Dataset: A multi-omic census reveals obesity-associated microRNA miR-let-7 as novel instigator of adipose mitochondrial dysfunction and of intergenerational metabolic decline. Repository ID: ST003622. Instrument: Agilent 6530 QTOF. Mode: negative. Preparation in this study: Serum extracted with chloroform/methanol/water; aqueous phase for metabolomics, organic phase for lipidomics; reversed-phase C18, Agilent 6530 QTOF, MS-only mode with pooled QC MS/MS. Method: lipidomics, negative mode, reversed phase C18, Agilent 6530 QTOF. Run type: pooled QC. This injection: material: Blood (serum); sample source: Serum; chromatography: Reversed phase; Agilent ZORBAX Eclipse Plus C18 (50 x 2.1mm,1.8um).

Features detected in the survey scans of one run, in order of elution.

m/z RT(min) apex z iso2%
248.961 10.39 1.7e3 - -
320.999 10.39 1.5e3 - -
305.164 10.39 1.5e3 - -
703.004 10.50 1.7e3 - -
520.967 10.58 1.4e3 - -
403.004 10.64 1.6e3 - -
775.612 10.69 1.8e3 1 36
283.029 10.85 1.6e3 - -
300.010 10.90 1.7e3 - -
283.032 10.90 1.7e3 - -
1035.999 11.03 1.8e3 - -
223.140 11.15 2.0e3 - -
277.184 11.16 2.0e3 - -
291.199 11.16 2.0e3 1 -
321.001 11.16 1.8e3 - -
466.309 11.16 1.5e3 - -
253.217 11.16 2.2e3 - -
473.399 11.20 1.7e3 1 -
141.113 11.24 1.8e4 - -
305.216 11.24 2.7e3 - -
309.174 11.24 1.7e3 - -
256.236 11.25 1.7e3 - -
265.148 11.30 2.7e3 - -
305.164 11.30 1.7e3 - -
283.034 11.40 1.5e3 - -
156.990 11.53 4.1e3 - -
119.126 11.58 3.4e3 - -
155.001 11.61 1.6e3 - -
374.995 11.61 1.6e3 - -
59.077 11.80 2.3e3 - -
403.004 11.80 2.0e3 - -
119.125 11.99 2.2e3 - -
248.962 12.01 1.7e3 - -
300.009 12.05 1.7e3 - -
155.001 12.10 1.7e3 - -
422.130 12.10 1.5e3 - -
447.026 12.28 1.5e3 - -
403.001 12.42 1.6e3 - -
276.993 12.42 1.5e3 - -
300.010 12.47 1.5e3 - -
